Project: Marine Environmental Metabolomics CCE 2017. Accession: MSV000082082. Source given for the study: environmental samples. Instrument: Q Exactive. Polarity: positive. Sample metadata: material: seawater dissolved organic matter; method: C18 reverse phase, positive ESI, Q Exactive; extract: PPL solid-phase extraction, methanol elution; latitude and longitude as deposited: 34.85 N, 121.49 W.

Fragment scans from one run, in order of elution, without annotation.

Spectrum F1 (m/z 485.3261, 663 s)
449.3054 22
175.1120 16
149.0965 41
135.0806 100
133.1013 21
131.0861 22
121.1014 31
109.1014 24
107.0857 49
95.0491 35

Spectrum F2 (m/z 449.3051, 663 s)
449.3111 100
149.0964 33
135.0806 28
121.1012 47
119.0858 24
109.1015 33
107.0856 45
105.0701 20
95.0493 46
93.0701 25

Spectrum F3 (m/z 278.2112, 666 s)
278.2115 100
166.0866 72
151.0631 25

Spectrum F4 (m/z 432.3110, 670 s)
432.3116 68
414.3011 100
396.2907 19
179.1435 10
147.0805 14
121.1015 11
119.0857 10
109.1014 18
107.0856 10
95.0493 10

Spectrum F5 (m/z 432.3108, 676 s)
432.3117 53
414.3015 100
396.2902 24
320.2592 19
192.1383 29
179.1436 32
119.0857 30
109.1013 25
98.0965 24
95.0492 34

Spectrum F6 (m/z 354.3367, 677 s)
319.2996 58
301.2885 39
135.1173 31
121.1013 37
111.1170 46
109.1014 63
97.1013 93
95.0856 90
83.0857 100
81.0701 80

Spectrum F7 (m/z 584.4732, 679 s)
371.2287 3
329.3067 3
285.2781 8
177.1123 19
133.0861 53
117.0910 6
89.0598 100
87.0443 6
85.1012 11
83.0858 3

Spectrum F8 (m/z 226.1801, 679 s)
226.1808 42
173.1327 100
163.1483 27
161.9698 54
131.0857 37
117.9798 42
107.0856 51
95.0856 69
93.0700 35
81.0701 73

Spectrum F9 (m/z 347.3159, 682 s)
151.0966 34
133.0861 21
107.0704 4
89.0598 100
85.1014 17

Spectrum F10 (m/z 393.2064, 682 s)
204.0877 26
172.1157 100
116.0530 69

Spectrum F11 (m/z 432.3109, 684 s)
432.3117 62
414.3011 100
396.2909 27
151.1118 15
147.0806 17
121.1014 13
119.0858 22
109.1012 21
98.0966 15
95.0493 13

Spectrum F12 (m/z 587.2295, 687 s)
587.2298 100
575.4627 3
543.2373 13
527.2039 5
511.2115 16
483.2173 12
482.2098 3
481.2018 5
455.2253 10
444.9156 3

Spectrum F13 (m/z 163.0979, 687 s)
163.0981 79
140.0820 26
136.0872 25
123.0792 30
122.0715 100
98.0715 7
97.0762 6
95.0605 10
82.0528 35
81.0450 38

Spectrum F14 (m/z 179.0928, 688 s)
179.0931 17
161.0824 3
138.0665 2
137.0824 100
120.0558 6
110.0713 3
96.0558 4
95.0605 24

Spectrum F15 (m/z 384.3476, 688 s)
338.3421 100
321.3148 29
303.3049 21
149.1327 12
135.1172 17
111.1167 12
97.1013 28
95.0855 20
83.0857 23
81.0701 18

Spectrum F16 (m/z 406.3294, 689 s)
406.3307 94
360.3242 100
314.8779 3
283.2633 21
214.9327 4
89.0597 4

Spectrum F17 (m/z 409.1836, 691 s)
204.0878 20
172.1156 100
116.0530 64
89.0423 4

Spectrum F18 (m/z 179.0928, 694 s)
179.0932 15
161.0826 3
138.0661 2
137.0824 100
120.0558 7
110.0715 4
96.0558 4
95.0605 25

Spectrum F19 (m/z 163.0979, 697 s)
163.0981 95
140.0820 27
136.0872 31
123.0793 40
122.0715 100
98.0713 6
97.0761 8
95.0605 12
82.0528 37
81.0450 40

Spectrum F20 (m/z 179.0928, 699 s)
179.0930 18
161.0825 4
138.0666 3
137.0824 100
120.0557 5
110.0711 3
97.0398 3
96.0556 4
95.0605 22

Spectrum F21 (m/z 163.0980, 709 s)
163.0981 80
140.0821 26
136.0872 31
123.0793 34
122.0715 100
98.0714 6
97.0762 5
95.0606 12
82.0528 38
81.0450 40

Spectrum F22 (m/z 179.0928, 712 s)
179.0932 17
161.0826 3
138.0663 2
137.0824 100
120.0558 6
110.0715 4
96.0557 4
95.0605 23

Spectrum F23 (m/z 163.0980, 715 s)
163.0981 83
140.0820 23
136.0872 32
123.0793 30
122.0715 100
98.0716 6
97.0762 7
95.0605 12
82.0528 33
81.0450 39

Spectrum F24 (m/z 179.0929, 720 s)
179.0931 16
161.0824 2
138.0662 3
137.0824 100
120.0558 7
110.0714 3
96.0557 4
95.0605 26

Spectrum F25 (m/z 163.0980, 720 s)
163.0981 81
140.0821 27
136.0872 31
123.0793 32
122.0715 100
98.0715 7
97.0762 6
95.0605 12
82.0528 38
81.0450 39

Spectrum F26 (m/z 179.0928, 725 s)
179.0930 17
161.0823 3
138.0664 3
137.0823 100
120.0558 6
110.0714 4
96.0557 4
95.0605 23

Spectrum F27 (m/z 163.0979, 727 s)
163.0981 84
140.0820 26
136.0871 33
123.0792 32
122.0715 100
98.0714 7
97.0762 6
95.0604 10
82.0527 30
81.0449 34

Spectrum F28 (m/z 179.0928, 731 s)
179.0929 20
161.0825 3
138.0665 3
137.0823 100
120.0558 6
110.0713 4
97.0398 2
96.0558 3
95.0604 24

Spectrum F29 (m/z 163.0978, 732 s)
163.0980 84
140.0819 28
136.0871 33
123.0792 34
122.0714 100
98.0711 7
97.0760 7
95.0604 12
82.0527 33
81.0449 40

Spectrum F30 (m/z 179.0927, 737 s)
179.0931 16
161.0825 4
138.0664 3
137.0824 100
120.0558 6
110.0715 3
96.0557 3
95.0605 21

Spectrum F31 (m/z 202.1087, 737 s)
202.1089 16
179.0931 13
161.0824 100
134.0716 3
121.0636 4
120.0558 16
93.0449 4
79.0294 3

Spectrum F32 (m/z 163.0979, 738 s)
163.0980 85
140.0820 28
136.0871 37
123.0792 31
122.0714 100
98.0714 6
97.0761 6
95.0604 9
82.0527 35
81.0449 36

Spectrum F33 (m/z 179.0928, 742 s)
179.0930 18
161.0823 3
137.0823 100
120.0558 6
110.0711 3
96.0557 3
95.0605 22

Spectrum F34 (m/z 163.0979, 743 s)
163.0980 88
140.0819 31
136.0871 39
123.0792 29
122.0714 100
98.0712 8
97.0763 6
95.0604 10
82.0527 36
81.0450 37

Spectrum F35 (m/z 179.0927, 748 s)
179.0930 17
161.0826 3
138.0662 3
137.0823 100
120.0558 6
110.0714 3
96.0555 3
95.0604 21

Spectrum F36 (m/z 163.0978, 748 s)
163.0981 79
140.0820 22
136.0871 32
123.0792 32
122.0714 100
98.0713 8
97.0762 6
95.0604 10
82.0528 37
81.0450 39

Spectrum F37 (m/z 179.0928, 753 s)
179.0931 15
161.0825 4
138.0664 2
137.0824 100
120.0556 6
110.0714 3
96.0557 4
95.0605 24

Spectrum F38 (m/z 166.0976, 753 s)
166.0977 39
148.0870 4
125.0711 6
124.0871 100
123.0750 11
122.0715 5
107.0604 6
83.0606 8

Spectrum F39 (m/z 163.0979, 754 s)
163.0979 80
140.0819 23
136.0870 36
123.0791 26
122.0714 100
98.0714 5
97.0761 7
95.0604 12
82.0527 33
81.0449 32

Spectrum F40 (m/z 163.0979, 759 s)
163.0981 100
140.0820 25
136.0871 34
123.0792 31
122.0714 99
98.0716 6
97.0760 7
95.0604 12
82.0528 36
81.0449 41

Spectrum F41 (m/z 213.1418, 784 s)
213.1422 100
197.1105 9
195.1314 20
179.1001 6
162.9930 5
147.0225 3
145.0430 30
131.0273 6
129.0480 20
113.0167 1

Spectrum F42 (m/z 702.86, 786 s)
687.3475 6
561.4830 7
417.8667 7
362.9276 24
350.8929 8
288.9211 8
226.9521 100
220.9343 8
158.9645 32
90.9768 48

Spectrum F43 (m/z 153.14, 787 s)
153.1388 100
135.9702 11
129.9790 20
117.9596 20
112.0180 16
111.9684 38
101.0112 13
98.0074 33
89.0021 62
88.9525 10

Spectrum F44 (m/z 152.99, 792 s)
135.9703 9
129.9790 58
117.9596 15
112.0180 12
111.9684 100
106.9630 10
100.0143 11
98.0073 29
89.0021 47
88.9525 27

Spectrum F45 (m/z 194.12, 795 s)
194.1177 100
170.9729 23
155.9748 6
142.9783 14
141.9705 11
135.0441 54
129.9790 10
125.9641 6
111.9684 18
82.9334 4
